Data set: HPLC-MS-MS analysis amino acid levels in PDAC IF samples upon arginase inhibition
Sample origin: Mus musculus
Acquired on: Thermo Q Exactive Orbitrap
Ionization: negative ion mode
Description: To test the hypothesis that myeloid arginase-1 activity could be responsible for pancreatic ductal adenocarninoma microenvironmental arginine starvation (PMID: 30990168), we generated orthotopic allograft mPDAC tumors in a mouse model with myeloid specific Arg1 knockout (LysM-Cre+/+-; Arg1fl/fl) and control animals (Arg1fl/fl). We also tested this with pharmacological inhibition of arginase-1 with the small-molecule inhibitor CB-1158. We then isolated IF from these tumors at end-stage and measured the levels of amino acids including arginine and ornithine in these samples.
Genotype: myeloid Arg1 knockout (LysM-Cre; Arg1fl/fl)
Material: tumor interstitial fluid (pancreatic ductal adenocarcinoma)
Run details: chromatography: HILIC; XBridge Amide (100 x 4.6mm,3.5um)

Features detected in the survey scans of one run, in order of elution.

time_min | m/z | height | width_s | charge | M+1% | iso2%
0.06 | 132.9465 | 4.3e5 | 216 | - | - | -
0.06 | 123.9021 | 3.2e5 | 9 | - | - | -
0.06 | 68.0142 | 2.3e5 | 229 | - | - | -
0.06 | 134.9436 | 1.3e5 | 204 | - | - | -
0.06 | 114.9362 | 9.7e4 | 6 | - | - | -
0.06 | 254.9679 | 6.5e4 | 211 | - | - | -
0.06 | 141.8681 | 3.0e4 | 8 | - | - | -
0.09 | 82.0301 | 1.0e5 | 395 | - | - | -
0.09 | 143.9916 | 4.4e4 | 197 | - | - | -
0.11 | 146.9661 | 5.6e5 | 9 | - | - | -
0.11 | 119.9470 | 2.0e5 | 96 | - | - | -
0.11 | 135.9210 | 8.8e4 | 16 | - | - | -
0.11 | 86.0000 | 6.3e4 | 8 | - | - | -
0.11 | 66.0097 | 6.0e4 | 9 | - | - | -
0.11 | 162.9399 | 5.5e4 | 8 | - | - | -
0.11 | 159.9653 | 2.9e4 | 17 | - | - | -
0.14 | 121.9441 | 7.1e4 | 59 | - | - | -
0.21 | 116.9726 | 8.0e5 | 157 | - | - | -
0.21 | 92.9280 | 3.7e5 | 191 | - | - | -
0.21 | 83.0254 | 3.4e5 | 16 | - | - | -
0.21 | 94.9251 | 2.4e5 | 191 | - | - | -
0.21 | 169.8341 | 2.4e5 | 118 | - | - | -
0.21 | 167.8368 | 2.0e5 | 141 | - | - | -
0.21 | 134.8654 | 1.9e5 | 120 | - | - | -
0.21 | 153.8687 | 1.2e5 | 28 | - | - | -
0.21 | 171.8317 | 1.1e5 | 118 | - | - | -
0.21 | 155.8658 | 7.3e4 | 28 | - | - | -
0.21 | 121.0312 | 3.3e4 | 17 | - | - | -
0.21 | 213.8798 | 2.9e4 | 28 | - | - | -
0.21 | 171.0276 | 2.5e4 | 194 | - | - | -
0.21 | 141.0085 | 2.3e4 | 39 | - | - | -
0.24 | 91.0303 | 4.2e5 | 213 | - | - | -
0.24 | 105.0458 | 2.1e5 | 213 | - | - | -
0.24 | 110.8990 | 2.0e5 | 193 | - | - | -
0.24 | 127.8974 | 5.2e4 | 93 | - | - | -
0.24 | 143.0362 | 3.1e4 | 15 | - | - | -
0.24 | 352.9455 | 2.8e4 | 194 | - | - | -
0.27 | 125.9002 | 1.5e5 | 81 | - | - | -
0.27 | 141.0616 | 2.9e4 | 25 | - | - | -
0.29 | 116.9344 | 6.1e4 | 72 | - | - | -
0.32 | 140.6677 | 2.2e4 | 20 | - | - | -
0.34 | 123.9021 | 3.8e5 | 73 | - | - | -
0.34 | 83.0254 | 3.6e5 | 8 | - | - | -
0.34 | 114.9363 | 1.2e5 | 76 | - | - | -
0.34 | 169.8776 | 6.6e4 | 42 | - | - | -
0.37 | 171.9470 | 2.0e4 | 42 | - | - | -
0.40 | 158.9891 | 4.6e5 | 222 | - | - | -
0.40 | 140.9715 | 3.1e4 | 15 | - | - | -
0.42 | 116.9286 | 5.8e5 | 36 | - | - | -
0.42 | 87.0090 | 3.0e5 | 126 | - | - | -
0.42 | 293.0286 | 2.2e4 | 140 | - | - | -
0.45 | 61.0202 | 4.4e4 | 20 | - | - | -
0.47 | 113.0245 | 2.4e4 | 204 | - | - | -
0.50 | 127.0402 | 2.8e4 | 96 | - | - | -
0.52 | 73.0296 | 4.8e5 | 18 | - | - | -
0.52 | 83.0254 | 3.9e5 | 11 | - | - | -
0.55 | 160.8685 | 4.3e4 | 85 | - | - | -
0.58 | 60.0198 | 3.4e4 | 54 | - | - | -
0.58 | 159.9923 | 2.1e4 | 199 | - | - | -
0.60 | 143.0362 | 5.6e4 | 23 | - | - | -
0.63 | 83.0254 | 3.9e5 | 14 | - | - | -
0.63 | 92.0347 | 5.3e4 | 75 | - | - | -
0.73 | 89.0220 | 3.1e4 | 27 | - | - | -
0.76 | 88.0407 | 7.9e5 | 20 | - | - | -
0.76 | 112.9857 | 1.7e5 | 190 | - | - | -
0.76 | 252.9787 | 8.2e4 | 180 | - | - | -
0.81 | 61.9883 | 7.6e5 | 43 | - | - | -
0.81 | 142.9752 | 8.5e4 | 204 | - | - | -
0.81 | 232.9249 | 6.6e4 | 188 | - | - | -
0.81 | 169.8777 | 6.4e4 | 54 | - | - | -
0.84 | 141.0117 | 7.0e4 | 47 | - | - | -
0.84 | 110.0248 | 3.8e4 | 208 | - | - | -
0.86 | 143.0362 | 3.2e4 | 28 | - | - | -
0.91 | 105.0192 | 4.5e4 | 6 | - | - | -
0.91 | 156.9850 | 4.4e4 | 47 | - | - | -
0.97 | 137.0358 | 4.6e4 | 208 | - | - | -
1.02 | 61.0201 | 4.3e4 | 8 | - | - | -
1.04 | 121.0298 | 4.2e5 | 11 | - | - | -
1.04 | 105.0192 | 5.3e4 | 11 | - | - | -
1.07 | 158.8710 | 4.5e4 | 98 | - | - | -
1.07 | 91.0290 | 2.8e4 | 206 | - | - | -
1.07 | 119.0310 | 2.5e4 | 57 | - | - | -
1.15 | 73.0296 | 5.0e5 | 15 | - | - | -
1.15 | 156.9845 | 5.0e4 | 36 | - | - | -
1.17 | 88.0407 | 7.8e5 | 16 | - | - | -
1.17 | 135.9711 | 4.8e5 | 140 | - | - | -
1.17 | 83.0254 | 4.0e5 | 28 | - | - | -
1.17 | 121.9997 | 6.8e4 | 206 | - | - | -
1.17 | 123.0564 | 2.9e4 | 205 | - | - | -
1.20 | 156.9977 | 7.6e4 | 212 | - | - | -
1.22 | 127.0014 | 1.3e5 | 202 | - | - | -
1.22 | 141.0113 | 7.8e4 | 37 | - | - | -
1.22 | 173.8290 | 3.1e4 | 112 | - | - | -
1.22 | 141.0244 | 2.9e4 | 110 | - | - | -
1.25 | 116.9286 | 5.8e5 | 64 | - | - | -
1.25 | 209.9342 | 7.3e4 | 188 | - | - | -
1.25 | 141.0124 | 5.5e4 | 12 | - | - | -
1.25 | 119.0307 | 2.6e4 | 87 | - | - | -
1.30 | 61.0200 | 4.5e4 | 6 | - | - | -
1.38 | 92.0256 | 2.1e5 | 210 | - | - | -
